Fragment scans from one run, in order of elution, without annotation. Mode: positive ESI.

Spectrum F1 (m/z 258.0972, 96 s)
strong (>30%): 239.9723 241.1022
medium (5-30%): 98.9787 116.9417 119.0679 123.1195 127.9845 137.0779 140.0532 143.8788 145.9222 159.1022 182.0417 185.8215 187.1009 196.0320 199.0712 210.0819 212.8909 215.2555 216.9143 223.1107

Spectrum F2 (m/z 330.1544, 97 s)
strong (>30%): 186.0309 207.0477
medium (5-30%): 145.1558 165.1532 270.0439 272.0562 311.3264 312.2339 313.1429
weak (<5%): 187.0748 240.0472 244.8988 252.8322 256.1700 258.0866 266.9218 271.3413 284.2094

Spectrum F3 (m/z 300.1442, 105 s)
strong (>30%): 282.1595 283.1377
medium (5-30%): 93.0852 95.1201 107.1037 123.0709 138.0843 155.9694 168.0049 189.0619 195.1839 202.0813 204.1074 208.0315 228.0725 237.1178 240.0413 241.0013 255.1788 257.2889 258.1447 264.2199

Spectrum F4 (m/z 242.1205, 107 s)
strong (>30%): 169.0519 182.0595 224.1246 225.1992
medium (5-30%): 99.0595 123.0233 139.9776 143.0651 147.0366 154.1099 165.1252 184.1052 186.0681 196.0916 198.1913 198.9823 200.0027 201.0301 210.1959 223.1321
weak (<5%): 81.0008 114.0150

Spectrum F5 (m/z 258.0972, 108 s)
strong (>30%): 98.9917 216.9564 240.2263 241.2009
medium (5-30%): 111.0813 134.8663 165.0221 186.1034 192.0646 197.9857 223.1796 230.2186
weak (<5%): 109.0007 123.9600 212.0704 215.0071 232.9514 239.2532

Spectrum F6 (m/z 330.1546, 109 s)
strong (>30%): 207.0457
medium (5-30%): 145.0053 186.0311 257.9892 268.1592 270.2467 272.1125 312.0736 313.1804
weak (<5%): 186.9767 244.9901 271.1443 284.2585 294.1259 294.9147

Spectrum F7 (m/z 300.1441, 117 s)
strong (>30%): 282.3000 283.1762
medium (5-30%): 124.9874 126.0833 142.9484 157.1581 168.0988 179.2133 193.0659 199.9210 223.2047 240.2281 242.1241 243.9600 254.0065 258.1887 264.2134 265.2494 269.7427 281.0966 283.8675
weak (<5%): 150.0739

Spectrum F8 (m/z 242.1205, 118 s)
strong (>30%): 182.2343 224.1433 225.1154
medium (5-30%): 128.0308 169.1973 172.0291 183.1068 195.9770 200.0458 200.9716 205.0438 207.2585 236.9308
weak (<5%): 90.1007 137.0867 152.1151 189.2434 212.1304 222.9276

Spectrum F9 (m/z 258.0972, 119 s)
strong (>30%): 241.1301
medium (5-30%): 74.1076 99.0215 167.1191 182.0356 186.1938 199.1654 226.1064 240.1297

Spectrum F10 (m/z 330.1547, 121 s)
strong (>30%): 206.9866
medium (5-30%): 144.9420 169.1039 185.9726 258.1442 272.3035 312.3385 313.1267
weak (<5%): 213.2184 244.8505 259.0067 294.9341

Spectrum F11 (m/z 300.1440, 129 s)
strong (>30%): 282.2017 283.2284
medium (5-30%): 114.1128 147.0902 195.0231 208.2434 219.8026 241.1781 254.2294 258.2828 264.9752 284.1758
weak (<5%): 168.1781 224.1556 225.1342 244.2864 266.2369 285.0928

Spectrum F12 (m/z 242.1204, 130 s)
strong (>30%): 169.0798 182.0470 200.0081 224.1000 224.9478
medium (5-30%): 98.0267 99.0094 101.0095 106.0893 109.0928 111.9969 122.9938 130.8323 140.0558 165.1190 173.9617 183.0232 195.8581 196.8436 206.2113 214.1613 223.0261

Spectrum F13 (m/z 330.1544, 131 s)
strong (>30%): 207.0584
medium (5-30%): 123.0965 145.1637 186.0663 187.1079 253.0072 255.2999 258.1098 272.2274 285.0867 312.1841 313.0861
weak (<5%): 108.9513 138.8716 153.1019 167.0734 207.9578 267.1771 271.2561 282.8949 294.0456 298.0962

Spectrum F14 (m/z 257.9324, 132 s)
strong (>30%): 216.9245 239.2783 240.2283 241.2472
medium (5-30%): 99.0717 116.9081 125.1375 142.0843 151.1032 167.8731 171.2113 180.1800 182.0894 183.1099 184.1771 186.1397 197.9019 205.2477 214.1608 216.1558 223.2724 228.9015

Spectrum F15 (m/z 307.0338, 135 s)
strong (>30%): 181.0067
medium (5-30%): 126.9358 195.1165 289.1896
weak (<5%): 150.9548

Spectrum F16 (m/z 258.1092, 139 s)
strong (>30%): 104.1068 258.1125
medium (5-30%): 184.0733
weak (<5%): 124.9998

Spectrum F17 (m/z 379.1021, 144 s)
strong (>30%): 143.0771 195.0024 195.0396 208.7777 285.9526 321.0478
medium (5-30%): 181.1996

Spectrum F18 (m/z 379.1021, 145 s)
strong (>30%): 321.0550 361.0515 370.7912
medium (5-30%): 250.2234 272.0740 281.1023 319.1501 347.1765 362.1055
weak (<5%): 175.0707 177.0710 193.1103 255.2352 267.2390 329.1807 346.1107 351.3413 370.1487

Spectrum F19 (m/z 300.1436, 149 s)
strong (>30%): 283.0771
medium (5-30%): 282.0330
weak (<5%): 222.9930 240.2557 241.0741 254.2503

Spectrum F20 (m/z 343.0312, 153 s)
strong (>30%): 282.3416 325.3217
medium (5-30%): 137.0964 165.1060 195.1450 211.1531 213.1155 217.1078 219.1059 240.2367 243.2569 249.2616 255.2692 269.1190 297.3628 300.9344 302.1759 311.3620 324.3122 326.2782 335.2208
weak (<5%): 227.1736

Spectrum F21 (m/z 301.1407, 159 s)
strong (>30%): 240.2457 255.1967 257.1462 283.1164 284.0562
medium (5-30%): 164.8684 167.1065 188.9877 241.0992 242.2706 245.2631 269.1241
weak (<5%): 171.1547 191.0224 194.9514 196.9735 219.2103 225.1133 259.2024

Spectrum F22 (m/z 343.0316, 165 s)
strong (>30%): 195.1176 197.0445 255.2144 261.0998 269.1037 282.3361 283.2593 299.2386 301.0117 311.1760 315.1128 325.3779
medium (5-30%): 183.0982 193.0905 211.0224 262.9944 267.0817 281.1969 297.1991 306.9948 313.2864 326.1529

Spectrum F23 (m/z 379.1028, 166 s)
strong (>30%): 321.0869 361.2483
medium (5-30%): 95.0764 123.0658 191.2126 202.9315 226.2584 249.2084 265.2367 279.2346 281.2152 291.2316 297.1293 319.2761 336.3038 337.2845 343.2767 347.2221 360.4188 362.2522 362.9647 370.8275

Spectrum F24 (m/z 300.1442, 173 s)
strong (>30%): 241.0894 283.0745
medium (5-30%): 85.0487 139.1079 168.1148 238.0968 264.1410 268.0621 282.2238
weak (<5%): 132.0326 203.0602 259.2951 269.3348 272.1345 284.1486

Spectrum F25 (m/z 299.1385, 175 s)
strong (>30%): 253.2101 281.1821 299.1398
medium (5-30%): 157.0600 197.0229 199.1008 204.9726 208.9764 211.1813 215.0456 221.1560 225.1331 229.2308 235.0541 238.9787 239.9988 241.0521 258.1363 263.1700 267.2224 271.0522 280.3089

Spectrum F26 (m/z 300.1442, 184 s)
strong (>30%): 282.1422 283.0864
medium (5-30%): 168.1255 171.1312 212.8175 254.1365 259.2121 264.1913 265.1416 272.1642
weak (<5%): 163.0742 185.1010 283.9864

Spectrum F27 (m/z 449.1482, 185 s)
strong (>30%): 328.8337 337.0234 393.0860
medium (5-30%): 260.9920

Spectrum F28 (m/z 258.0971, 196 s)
strong (>30%): 104.1042 240.1010 241.1553
medium (5-30%): 85.0513 99.0246 138.1005 169.9118 198.1498 200.1818 201.2076 202.1217 215.0276 226.2614 230.1535
weak (<5%): 76.0091 168.1049 172.0571 185.1379 198.8686 214.1840 222.7962

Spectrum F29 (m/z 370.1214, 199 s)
strong (>30%): 322.1490 338.1623
medium (5-30%): 156.0538 161.0916 289.2514 294.1653 323.2712 352.3628 370.1241
weak (<5%): 135.0930 243.2012 247.2984 257.1756 287.2885 351.6876 353.2834

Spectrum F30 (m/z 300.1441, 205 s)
strong (>30%): 282.1489 283.1254
medium (5-30%): 106.0986 112.1527 121.9952 122.9824 130.9192 168.1485 254.0502 255.1187 264.2887 268.0452 269.1041
weak (<5%): 113.9306 165.1635 175.0031 195.1440 202.2242 239.1841 265.1801

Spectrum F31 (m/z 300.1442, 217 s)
strong (>30%): 282.2612 283.2136
medium (5-30%): 150.0997 165.0221 190.2241 208.2449 222.1554 240.1787 240.9809 243.0142 258.1545
weak (<5%): 125.0026 168.1133 197.0963 226.1204 264.2581 272.2998

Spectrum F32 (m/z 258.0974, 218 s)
strong (>30%): 240.1039 241.2679
medium (5-30%): 99.0166 104.0912 151.0779 181.0868 182.2220 184.0362 187.9731 216.1457 217.0963 223.2369 225.0750 226.2597 231.1838 239.2139
weak (<5%): 82.0708 96.0190 165.1444 190.0217 199.1261 212.2520

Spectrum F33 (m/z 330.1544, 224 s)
strong (>30%): 207.1910 271.1354 330.1547
medium (5-30%): 85.0654 145.1454 169.2048 186.0838 251.9806 253.1197 254.1169 255.2835 268.2100 272.2164 274.2146 285.2562 312.2029 313.2438
weak (<5%): 183.1087 244.9826 257.9977 269.2820 270.0821

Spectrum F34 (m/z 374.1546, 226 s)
strong (>30%): 176.0819 374.1556
medium (5-30%): 177.0856
weak (<5%): 148.0506

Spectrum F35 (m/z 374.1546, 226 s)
strong (>30%): 176.0283
medium (5-30%): 148.0961 177.0383 356.3348 357.2835
weak (<5%): 239.2858 343.0312

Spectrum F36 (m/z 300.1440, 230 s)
strong (>30%): 282.1849 283.0829
medium (5-30%): 254.1701 264.3093
weak (<5%): 119.0949 200.2216 212.1465 226.1684 266.1964 280.2791

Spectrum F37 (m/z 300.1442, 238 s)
strong (>30%): 283.1492
medium (5-30%): 240.1536 272.1813 282.1786
weak (<5%): 106.0844 168.0273 195.9056 223.0618 265.1466

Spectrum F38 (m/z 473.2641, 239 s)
strong (>30%): 371.2339 437.3289 455.2183 456.1698
medium (5-30%): 237.0594 267.2257 329.1652 341.2253 343.1617 353.1512 365.3222 372.0787 375.0501 377.2751 385.1279 413.7228 415.2193 417.1003 419.2971 427.3344 429.3390 431.7266

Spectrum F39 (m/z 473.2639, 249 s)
strong (>30%): 437.2343 454.4685 455.3453 456.2408
medium (5-30%): 161.0501 245.1909 265.1013 329.2599 330.1737 337.2618 341.1267 357.0869 371.0858 375.0116 377.3691 388.2318 399.2400 413.1292 415.2109 431.7271 438.1520 441.1049

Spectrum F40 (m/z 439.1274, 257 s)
strong (>30%): 194.9651 313.0710 382.9964
medium (5-30%): 283.0475
weak (<5%): 421.1875

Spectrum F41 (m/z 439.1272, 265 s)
strong (>30%): 195.0274 313.1412 383.0699
medium (5-30%): 283.1927

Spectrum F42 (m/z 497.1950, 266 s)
strong (>30%): 195.0417 370.1856 371.1882 440.1314 441.1333 497.1968
medium (5-30%): 127.0154 165.0310 179.0468 181.0260 182.0293 183.0304 196.0451 197.0462 283.1090 284.1129 313.1197 314.1233 315.1255 369.1825 439.1281
weak (<5%): 285.1145

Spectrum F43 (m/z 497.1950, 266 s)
strong (>30%): 440.0830 441.0161
medium (5-30%): 370.1027 371.1174 439.0887
weak (<5%): 194.9402

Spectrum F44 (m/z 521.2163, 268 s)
strong (>30%): 347.2699 502.5389 503.4825
medium (5-30%): 121.0363 256.2542 264.2271 265.2554 279.0505 282.3306 291.2000 345.2599 365.2066 395.2250 414.4549 432.8019 460.8704 467.3623 484.7358 485.4089 504.2615 512.8663 519.3000

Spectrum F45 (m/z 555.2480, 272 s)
strong (>30%): 495.1495 496.2010 497.1956
weak (<5%): 457.1635 537.1795

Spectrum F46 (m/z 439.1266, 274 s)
strong (>30%): 195.0416 313.1197 439.1279
medium (5-30%): 127.0154 165.0311 179.0467 189.0311 227.0468 245.0936 283.1091 383.0650

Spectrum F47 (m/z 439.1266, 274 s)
strong (>30%): 194.9872 313.0994 383.0190
medium (5-30%): 283.1113
weak (<5%): 164.9872

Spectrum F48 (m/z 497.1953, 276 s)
strong (>30%): 195.0416 196.0448 371.1881 440.1313 441.1329 497.1963
medium (5-30%): 165.0306 181.0260 182.0294 197.0460 313.1195 314.1228 315.1255 369.1822 370.1854 439.1294
weak (<5%): 127.0155 179.0469 183.0302 283.1084 284.1134 285.1144

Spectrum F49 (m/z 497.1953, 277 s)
strong (>30%): 440.0775 441.0164
medium (5-30%): 370.1003 439.1320
weak (<5%): 194.9197 371.1147

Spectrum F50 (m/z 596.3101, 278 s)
strong (>30%): 495.0861 578.3857
medium (5-30%): 239.2278 283.1610 327.1482 371.2200 496.1965 498.1140 509.2281 528.1290 533.0828 536.2526 537.5170 538.2900 560.1357 561.3759 579.2562 587.5414
weak (<5%): 340.2427 499.1384 511.1152 522.3139

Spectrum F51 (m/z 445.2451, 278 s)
strong (>30%): 445.2455
medium (5-30%): 284.8675 300.1444 341.0226 343.1291 364.8364 412.7801 427.3245

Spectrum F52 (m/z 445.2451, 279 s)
strong (>30%): 427.2613 428.9974
medium (5-30%): 210.9949 245.2111 269.1528 315.1566 329.0706 333.0252 343.1706 346.9965 367.3100 371.3616 374.0929 384.9879 386.0330 387.1154 399.2632 409.2682 413.1651 426.5233 427.9766 436.7535

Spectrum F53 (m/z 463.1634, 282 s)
strong (>30%): 274.9690 407.0225
medium (5-30%): 253.1036 350.9814 445.1151
weak (<5%): 189.0226 245.0670

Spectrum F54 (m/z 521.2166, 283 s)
strong (>30%): 347.3159 395.1419 502.5476 503.4454
medium (5-30%): 256.2802 264.2509 265.2599 280.0663 291.1856 327.2607 384.9360 405.1078 423.9486 459.3690 460.7025 467.3659 484.7102 485.3914 489.3831 504.2517
weak (<5%): 279.2278 335.3886

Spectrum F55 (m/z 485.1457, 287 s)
strong (>30%): 466.4582 467.2960 468.3159 476.7010
medium (5-30%): 121.0293 164.9051 239.0445 302.2462 355.2597 384.8854 424.2522 425.0910 426.1604 427.3914 433.0204 440.3089 441.2502 443.3758 449.2933 450.2725 457.5170 477.3137

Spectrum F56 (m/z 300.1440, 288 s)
strong (>30%): 282.2030 283.0981
medium (5-30%): 102.0820 146.0496 157.0737 168.0602 175.2187 187.1937 197.1777 206.2458 210.0536 219.0090 225.1437 226.0893 232.0220 234.2823 240.0807 241.0748 254.0301 258.2376 265.1997 272.2771

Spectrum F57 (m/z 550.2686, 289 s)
strong (>30%): 163.1575 239.0679 328.8342 393.9485 395.0810 430.7812 431.5264 433.8309 464.7524 541.6767
medium (5-30%): 139.1588 285.8780

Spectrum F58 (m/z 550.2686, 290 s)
strong (>30%): 514.3480 531.5787 532.4550 533.4471 550.2712
medium (5-30%): 335.1558 343.3332 401.2845 415.1843 421.0211 434.3029 446.1909 453.1573 463.2498 485.4478 487.3281 491.0938 492.3175 504.4487 509.1915 516.7285 518.4078

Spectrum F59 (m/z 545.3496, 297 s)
strong (>30%): 385.1526 423.4085 484.9391 513.3767 527.2655 528.2281
medium (5-30%): 211.0885 262.9974 294.9720 375.2866 383.4071 392.4267 409.0781 419.2736 425.1902 449.2770 469.1892 487.1701 507.1258 508.4427 510.2239 526.5997

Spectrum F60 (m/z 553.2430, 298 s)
strong (>30%): 495.1409
medium (5-30%): 468.4889 479.2011 492.9774 495.7484 517.3662 535.1260
weak (<5%): 327.3305 417.0242 521.1774 536.4844 544.6255

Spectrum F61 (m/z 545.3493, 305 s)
strong (>30%): 485.1488 527.2781
medium (5-30%): 283.1778 356.9879 361.1618 373.1617 387.2622 413.2804 423.1930 446.9246 459.5481 470.8238 482.3849 484.1097 486.7192 487.4456 500.8705 502.2352 509.4839 513.4056 528.1653 533.4026

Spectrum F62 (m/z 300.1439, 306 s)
strong (>30%): 244.1232 282.1198 283.1837
medium (5-30%): 100.0508 138.9829 143.0469 144.9541 148.0218 159.9827 168.2056 176.0453 183.1459 212.1818 227.0744 229.0414 242.0997 253.3033 254.1660 258.0983 265.7498 268.1432 284.0320

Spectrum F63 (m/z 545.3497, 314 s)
strong (>30%): 485.2382 513.4595 527.3722
medium (5-30%): 245.1464 251.1909 253.0500 316.1117 320.8517 341.2637 371.0936 385.1826 403.2438 447.1205 451.0871 455.1988 471.1457 473.3122 484.5439 486.3487 487.1862 509.1052 528.3321

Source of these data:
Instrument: LTQ Velos ETD
Method: LC-MS/MS lipidomics positive mode
Run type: pooled QC
Title: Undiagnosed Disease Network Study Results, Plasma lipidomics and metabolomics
